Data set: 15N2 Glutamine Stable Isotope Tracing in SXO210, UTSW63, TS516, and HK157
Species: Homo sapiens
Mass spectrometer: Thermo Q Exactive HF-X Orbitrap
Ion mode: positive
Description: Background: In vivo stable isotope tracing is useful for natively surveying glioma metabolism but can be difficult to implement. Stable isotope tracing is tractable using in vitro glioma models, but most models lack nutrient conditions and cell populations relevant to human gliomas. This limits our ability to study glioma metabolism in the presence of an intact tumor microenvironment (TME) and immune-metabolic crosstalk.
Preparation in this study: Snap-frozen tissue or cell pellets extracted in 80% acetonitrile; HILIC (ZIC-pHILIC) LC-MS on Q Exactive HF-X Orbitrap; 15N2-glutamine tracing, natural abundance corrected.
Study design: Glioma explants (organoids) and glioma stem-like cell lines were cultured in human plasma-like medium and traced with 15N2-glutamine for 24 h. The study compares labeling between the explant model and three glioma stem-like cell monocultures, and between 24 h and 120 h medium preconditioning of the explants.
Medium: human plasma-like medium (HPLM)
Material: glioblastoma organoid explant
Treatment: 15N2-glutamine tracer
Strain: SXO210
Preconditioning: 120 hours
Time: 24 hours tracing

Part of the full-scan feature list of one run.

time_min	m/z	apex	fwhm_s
2.16	453.343	4.3e5	11
2.16	162.112	4.3e5	15
2.16	814.630	3.6e5	7
2.16	428.337	3.3e5	8
2.16	164.093	2.7e5	5
2.18	456.367	6.8e5	9
2.18	202.107	6.3e5	16
2.18	529.001	6.2e5	5
2.18	441.331	5.4e5	15
2.18	190.144	5.1e5	9
2.18	452.313	4.5e5	12
2.20	468.344	1.2e6	9
2.20	468.308	1.1e6	11
2.20	534.294	1.1e6	16
2.20	266.138	5.4e5	9
2.20	127.087	4.2e5	7
2.21	342.264	1.1e6	13
2.21	430.352	6.8e5	11
2.21	384.274	6.5e5	7
2.21	246.206	6.4e5	26
2.21	241.235	6.0e5	13
2.21	262.201	4.0e5	30
2.21	655.565	2.9e5	6
2.21	118.065	2.5e5	11
2.23	454.292	1.5e6	9
2.23	412.305	1.2e6	9
2.23	113.071	1.1e6	6
2.23	651.534	1.0e6	19
2.23	388.393	8.6e5	11
2.23	209.041	7.7e5	11
2.23	97.040	7.0e5	8
2.23	164.082	6.1e5	13
2.23	339.289	5.6e5	14
2.23	467.218	4.7e5	11
2.23	208.169	3.2e5	17
2.23	460.414	2.8e5	9
2.25	316.247	4.2e5	8
2.25	77.856	2.5e5	16
2.27	386.289	1.4e6	13
2.27	119.060	1.3e6	10
2.27	788.542	9.9e5	16
2.27	629.549	7.8e5	22
2.27	315.264	6.7e5	13
2.27	279.090	6.3e5	19
2.29	841.577	1.1e6	19
2.31	333.344	1.4e6	8
2.31	123.047	1.2e6	10
2.31	123.048	1.0e6	10
2.31	123.051	9.6e5	9
2.31	330.742	5.7e5	14
2.31	104.016	4.5e5	8
2.31	149.023	3.4e5	14
2.31	332.013	3.3e5	10
2.33	83.333	4.0e5	9
2.33	74.060	3.2e5	13
2.35	123.080	5.2e5	15
2.35	83.332	4.6e5	17
2.35	96.044	4.2e5	31
2.35	115.050	4.1e5	16
2.37	837.547	1.6e6	26
2.37	332.349	1.3e6	7
2.37	123.060	9.1e5	36
2.37	374.341	9.0e5	13
2.37	83.082	9.0e5	18
2.37	792.565	7.7e5	16
2.37	332.364	7.7e5	15
2.37	332.281	5.5e5	16
2.37	777.562	4.0e5	8
2.38	312.362	1.6e6	9
2.38	154.086	1.0e6	10
2.38	653.549	3.8e5	13
2.40	332.353	1.1e6	14
2.40	813.545	1.0e6	18
2.40	332.285	7.6e5	9
2.40	241.271	6.4e5	17
2.40	333.349	5.5e5	11
2.40	304.275	5.2e5	6
2.40	375.345	4.5e5	10
2.40	106.065	4.4e5	6
2.40	186.123	3.6e5	26
2.42	130.159	9.7e5	8
2.42	123.067	5.7e5	13
2.42	305.203	4.7e5	6
2.44	304.343	7.7e5	13
2.44	332.296	6.6e5	18
2.44	305.702	5.9e5	9
2.44	302.908	5.2e5	28
2.44	76.325	4.1e5	33
2.46	304.316	1.5e6	18
2.46	304.279	1.4e6	13
2.46	304.285	1.4e6	15
2.46	304.329	1.1e6	23
2.46	214.090	1.1e6	14
2.46	186.221	9.2e5	26
2.46	300.469	5.6e5	39
2.46	91.053	4.3e5	27
2.46	528.409	3.2e5	7
2.48	304.262	7.8e5	9
2.48	77.799	3.1e5	65
2.52	92.057	4.3e5	18
2.54	305.312	1.1e6	13
2.54	76.074	1.1e6	32
2.54	303.288	8.1e5	20
2.54	285.334	7.5e5	36
2.56	104.070	8.2e5	5
2.56	305.402	6.1e5	30
2.56	76.325	4.0e5	30
2.56	116.107	3.3e5	16
2.56	78.956	2.6e5	19
2.57	186.124	4.7e5	11
2.61	123.031	6.5e5	11
2.61	371.101	5.7e5	19
2.61	354.285	3.2e5	11
2.63	123.081	9.6e5	10
2.63	341.397	3.5e5	23
2.63	463.146	3.1e5	15
2.65	304.323	1.0e6	23
2.65	305.315	8.3e5	40
2.65	304.263	5.3e5	11
2.65	119.060	4.7e5	18
2.65	208.169	3.4e5	9
2.65	101.071	3.3e5	15
2.65	798.541	3.2e5	7
2.65	74.060	2.8e5	30
2.67	307.309	6.2e5	31
2.67	445.185	6.1e5	6
2.67	332.217	5.7e5	16
2.67	304.334	4.6e5	14
2.67	328.357	3.1e5	14
2.69	266.172	4.2e5	8
2.69	528.410	4.1e5	16
2.69	778.573	3.8e5	40
2.69	806.568	3.0e5	23
2.69	221.671	2.5e5	5
2.71	480.307	1.1e6	23
2.71	304.283	8.3e5	15
2.71	274.164	5.4e5	10
2.71	339.289	4.7e5	18
2.71	221.084	4.2e5	17
2.71	96.044	3.8e5	23
2.71	346.331	3.4e5	17
2.71	328.160	3.2e5	27
2.71	245.194	3.0e5	8
2.71	382.316	2.5e5	10
2.71	504.306	2.4e5	9
2.73	304.396	1.6e6	15
2.73	309.126	8.0e5	18
2.73	305.292	6.5e5	13
2.73	468.344	5.9e5	14
2.73	484.384	5.6e5	10
2.73	494.325	5.1e5	15
2.73	508.375	3.4e5	15
2.73	464.143	3.0e5	16
2.73	361.273	2.7e5	11
2.73	772.620	2.6e5	19
2.74	438.321	4.8e5	18
2.74	227.183	4.0e5	20
2.74	736.575	3.8e5	20
2.74	199.180	2.3e5	28
2.74	77.800	2.0e5	22
2.76	303.047	1.1e6	18
2.76	304.330	9.5e5	13
2.76	304.274	7.1e5	28
2.76	256.299	6.6e5	51
2.76	304.263	5.7e5	9
2.76	86.060	4.3e5	47
2.76	111.055	4.0e5	24
2.76	465.317	2.5e5	7
2.76	77.857	1.8e5	20
2.78	417.339	1.2e6	11
2.78	438.297	8.3e5	20
2.78	227.116	4.0e5	10
2.78	271.178	3.5e5	34
2.78	429.088	3.5e5	36
2.78	213.232	2.7e5	31
2.80	304.319	1.0e6	5
2.80	212.164	9.7e5	11
2.80	243.099	7.7e5	24
2.80	112.076	5.9e5	17
2.80	483.327	5.6e5	10
2.80	304.336	5.3e5	10
2.80	305.701	4.2e5	9
2.80	468.308	3.8e5	13
2.80	603.533	2.8e5	8
2.80	332.446	2.8e5	7
2.80	440.357	2.8e5	8
2.80	481.197	2.1e5	10
2.80	768.589	2.1e5	14
2.82	454.292	8.1e5	20
2.82	230.175	5.9e5	9
2.82	717.590	4.5e5	30
2.82	160.042	3.7e5	14
2.82	214.099	3.0e5	7
2.82	76.039	2.5e5	20
2.82	747.608	2.1e5	20
2.82	779.576	1.9e5	7
2.84	376.357	6.2e5	23
2.84	412.305	5.6e5	11
2.84	763.601	3.3e5	17
2.84	798.539	2.3e5	7
